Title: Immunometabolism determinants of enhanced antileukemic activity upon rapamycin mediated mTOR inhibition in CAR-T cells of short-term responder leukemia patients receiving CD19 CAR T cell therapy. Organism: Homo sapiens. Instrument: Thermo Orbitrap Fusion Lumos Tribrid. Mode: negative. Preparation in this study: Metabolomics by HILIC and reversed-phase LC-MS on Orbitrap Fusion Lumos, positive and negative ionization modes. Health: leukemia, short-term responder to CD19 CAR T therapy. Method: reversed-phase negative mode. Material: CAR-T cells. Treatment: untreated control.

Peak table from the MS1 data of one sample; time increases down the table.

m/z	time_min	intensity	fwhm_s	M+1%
525.0372	16.03	2.5e5	79	-
573.0376	16.03	2.3e5	13	-
603.0094	16.03	2.3e5	13	-
319.0386	16.04	1.9e5	3	-
609.0386	16.04	3.4e5	44	-
200.9980	16.04	2.7e5	93	-
525.0558	16.04	2.4e5	4	-
439.3796	16.04	2.2e5	5	-
305.0230	16.06	5.2e5	105	-
581.0445	16.06	2.5e5	5	-
553.0317	16.06	2.5e5	12	-
185.0030	16.06	2.5e5	5	-
504.9929	16.06	2.4e5	17	-
327.0252	16.06	2.3e5	16	-
533.0423	16.07	5.2e5	206	-
313.2387	16.07	2.9e5	5	-
392.0047	16.07	2.3e5	16	-
224.9970	16.07	2.2e5	14	-
597.0557	16.08	2.2e5	6	-
593.0057	16.09	2.6e5	26	-
571.0410	16.09	2.6e5	28	-
243.0061	16.09	2.4e5	35	-
276.9913	16.09	6.3e5	103	-
186.9988	16.09	4.1e5	94	-
257.0044	16.09	3.7e5	111	-
683.0322	16.09	3.5e5	60	-
715.0379	16.09	3.4e5	74	-
591.0280	16.09	3.0e5	34	-
489.0372	16.09	3.0e5	108	-
368.9809	16.09	2.7e5	16	-
117.9190	16.09	2.4e5	5	-
132.8678	16.09	2.4e5	3	-
359.9981	16.09	2.2e5	6	-
349.0293	16.09	2.1e5	10	-
176.9980	16.10	6.5e5	93	-
290.9877	16.10	5.6e5	82	-
503.0343	16.10	2.6e5	12	-
675.0461	16.10	2.5e5	4	-
375.0263	16.10	2.4e5	29	-
334.9773	16.10	2.3e5	10	-
587.0358	16.10	2.2e5	4	-
643.0402	16.11	4.0e5	54	-
747.0433	16.11	2.4e5	15	-
697.0470	16.12	2.5e5	15	-
521.0437	16.12	2.4e5	17	-
669.0170	16.13	3.6e5	61	-
154.9926	16.13	3.4e5	89	-
277.0098	16.13	2.6e5	31	-
171.0074	16.13	2.4e5	11	-
573.0191	16.14	3.8e5	94	-
221.0041	16.14	3.3e5	108	-
613.0127	16.14	2.7e5	5	-
599.0152	16.14	2.5e5	12	-
623.0165	16.14	2.5e5	4	-
593.0249	16.14	2.4e5	3	-
341.0223	16.14	2.1e5	5	-
689.0255	16.14	1.9e5	4	-
209.0041	16.15	6.7e5	96	-
306.9825	16.15	3.4e5	65	-
537.0383	16.15	2.5e5	14	-
317.0230	16.15	2.3e5	12	-
185.0031	16.15	1.9e5	8	-
585.0185	16.16	4.1e5	94	-
647.0149	16.16	3.8e5	98	-
593.0440	16.16	3.6e5	104	-
254.9865	16.17	6.5e5	107	-
265.0103	16.17	3.2e5	119	-
441.0366	16.17	2.5e5	23	-
508.9867	16.17	2.2e5	7	-
224.9969	16.17	2.2e5	13	-
667.0225	16.17	2.1e5	4	-
455.0339	16.17	2.0e5	9	-
595.0020	16.17	1.9e5	5	-
152.9969	16.18	4.7e5	122	-
675.0456	16.18	3.0e5	12	-
729.0178	16.18	2.9e5	46	-
635.0163	16.18	2.5e5	10	-
639.0289	16.18	2.5e5	7	-
562.9952	16.18	2.1e5	4	-
551.0330	16.19	7.1e5	135	-
589.0124	16.19	3.0e5	12	-
509.4210	16.19	2.0e5	6	-
205.0093	16.21	4.1e5	130	-
627.0290	16.21	3.0e5	15	-
625.0122	16.21	2.6e5	4	-
236.9792	16.21	1.9e5	4	-
275.0124	16.25	1.7e5	4	-
359.9982	16.26	1.9e5	6	-
286.9761	16.26	2.1e5	2	-
149.0031	16.26	1.8e5	3	-
541.0503	16.28	2.4e5	8	-
216.9894	16.28	2.1e5	3	-
611.0141	16.28	1.7e5	3	-
793.0282	16.29	2.2e5	4	-
591.5721	16.31	2.9e5	12	-
354.9833	16.32	7.5e5	83	-
144.9918	16.32	6.9e5	95	-
359.0131	16.32	5.4e5	83	-
245.1030	16.32	2.8e5	6	-
536.9992	16.32	2.4e5	15	-
